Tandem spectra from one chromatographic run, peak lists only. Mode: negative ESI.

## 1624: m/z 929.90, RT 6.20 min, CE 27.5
LARGE (> 50 %): 618.79	685.92	692.55	767.32	770.38	782.78	797.87	814.94	853.91	866.87	870.61	906.75	910.89	927.70

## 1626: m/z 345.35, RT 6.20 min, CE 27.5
LARGE (> 50 %): 313.31
MEDIUM (15–50 %): 314.25
SMALL (≤ 15 %): 331.36

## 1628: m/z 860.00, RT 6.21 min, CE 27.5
LARGE (> 50 %): 283.38	581.40	725.54	727.68	769.58	770.72
MEDIUM (15–50 %): 297.11	419.30	577.52	699.66	728.53	784.18	784.78	798.34

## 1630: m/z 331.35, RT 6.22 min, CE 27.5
LARGE (> 50 %): 313.32
MEDIUM (15–50 %): 314.36

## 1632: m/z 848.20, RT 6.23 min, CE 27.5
LARGE (> 50 %): 725.52	726.53	784.56
MEDIUM (15–50 %): 699.45	700.57	785.46
SMALL (≤ 15 %): 727.42	769.49	770.59

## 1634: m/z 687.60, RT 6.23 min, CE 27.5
LARGE (> 50 %): 365.25
MEDIUM (15–50 %): 366.40	393.23	626.10	626.80	627.66	644.52
SMALL (≤ 15 %): 255.18	339.40	446.41	546.54	554.58	658.47	687.54

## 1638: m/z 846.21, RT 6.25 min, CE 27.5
LARGE (> 50 %): 725.47	784.53
MEDIUM (15–50 %): 699.56	726.54
SMALL (≤ 15 %): 769.46

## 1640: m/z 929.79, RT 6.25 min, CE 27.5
LARGE (> 50 %): 781.29	866.29	867.31
MEDIUM (15–50 %): 597.39	600.28	628.16	829.80	857.43	874.38	894.97	899.26	907.08	909.84	911.26

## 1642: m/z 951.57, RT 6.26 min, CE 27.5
LARGE (> 50 %): 685.24	900.31	906.55	918.84	919.88	921.04
MEDIUM (15–50 %): 455.45	669.46	771.62	803.60	835.99	847.07	863.57	942.17

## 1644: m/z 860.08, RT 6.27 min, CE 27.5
LARGE (> 50 %): 283.37	725.38	754.71	784.48
MEDIUM (15–50 %): 419.39	577.47	581.57	699.44	755.80	798.52	816.81
SMALL (≤ 15 %): 765.16	812.50	815.66

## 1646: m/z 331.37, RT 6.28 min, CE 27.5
LARGE (> 50 %): 313.27
MEDIUM (15–50 %): 314.30
SMALL (≤ 15 %): 331.21

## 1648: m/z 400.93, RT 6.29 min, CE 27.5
LARGE (> 50 %): 294.92	400.88
SMALL (≤ 15 %): 295.92

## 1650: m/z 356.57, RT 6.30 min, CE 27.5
LARGE (> 50 %): 294.87	312.02	312.80
MEDIUM (15–50 %): 311.01
SMALL (≤ 15 %): 293.42	301.21	309.75	324.14	336.94	337.99

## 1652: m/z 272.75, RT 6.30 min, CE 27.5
LARGE (> 50 %): 228.87

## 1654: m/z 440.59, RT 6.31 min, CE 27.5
LARGE (> 50 %): 400.94
SMALL (≤ 15 %): 334.98	378.72	430.94

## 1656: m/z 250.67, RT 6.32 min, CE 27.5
LARGE (> 50 %): 206.57
MEDIUM (15–50 %): 188.77
SMALL (≤ 15 %): 179.03	205.53	235.05

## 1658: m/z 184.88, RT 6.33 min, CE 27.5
LARGE (> 50 %): 140.88	166.89
MEDIUM (15–50 %): 88.98	96.97	139.97	185.28
SMALL (≤ 15 %): 85.09	90.03	109.04	115.02	122.69	126.92	153.41	184.59

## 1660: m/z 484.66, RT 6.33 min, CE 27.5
LARGE (> 50 %): 440.83
SMALL (≤ 15 %): 458.92	463.17

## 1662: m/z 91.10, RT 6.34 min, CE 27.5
LARGE (> 50 %): 91.02
SMALL (≤ 15 %): 58.98	70.80	88.96

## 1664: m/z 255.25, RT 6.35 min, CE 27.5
LARGE (> 50 %): 236.88	254.94
MEDIUM (15–50 %): 210.95
SMALL (≤ 15 %): 112.94	141.13	192.42	212.14	228.20	235.81	237.94	239.86	245.72

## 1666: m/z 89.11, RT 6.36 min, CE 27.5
LARGE (> 50 %): 88.86

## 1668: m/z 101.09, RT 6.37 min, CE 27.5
LARGE (> 50 %): 101.01
MEDIUM (15–50 %): 56.92

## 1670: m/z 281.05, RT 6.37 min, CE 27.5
LARGE (> 50 %): 236.92	262.89
MEDIUM (15–50 %): 235.09	236.29	238.04	262.15	271.89
SMALL (≤ 15 %): 241.96	251.07	251.89	264.01	264.97	272.98	281.08

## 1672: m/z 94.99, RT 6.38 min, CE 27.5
LARGE (> 50 %): 94.94
SMALL (≤ 15 %): 93.97

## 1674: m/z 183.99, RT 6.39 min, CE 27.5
LARGE (> 50 %): 89.04	138.94
MEDIUM (15–50 %): 139.88	164.91	184.03
SMALL (≤ 15 %): 69.11	110.41	120.95	124.93	141.06	152.97	154.85	167.07	167.96

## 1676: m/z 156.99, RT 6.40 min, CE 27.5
LARGE (> 50 %): 157.03
SMALL (≤ 15 %): 82.98	86.95	95.10	98.78	101.04	112.38	113.12	114.11	129.07	138.09	139.00

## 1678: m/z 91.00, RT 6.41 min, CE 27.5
LARGE (> 50 %): 91.03
SMALL (≤ 15 %): 59.02	70.89	88.85

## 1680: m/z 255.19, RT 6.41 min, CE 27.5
LARGE (> 50 %): 236.86
MEDIUM (15–50 %): 254.95
SMALL (≤ 15 %): 210.99	235.87	237.95

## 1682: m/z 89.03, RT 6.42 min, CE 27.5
LARGE (> 50 %): 88.92
SMALL (≤ 15 %): 88.08

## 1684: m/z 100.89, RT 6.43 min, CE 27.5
LARGE (> 50 %): 101.01
SMALL (≤ 15 %): 57.03	57.99	83.24

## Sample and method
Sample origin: Rattus norvegicus
MS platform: Thermo Q Exactive Orbitrap
Material: brain tissue
Method: negative mode, reversed phase C18-PFP
This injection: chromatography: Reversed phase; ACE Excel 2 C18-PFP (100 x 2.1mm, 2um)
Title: Cocaine administration and withdrawal
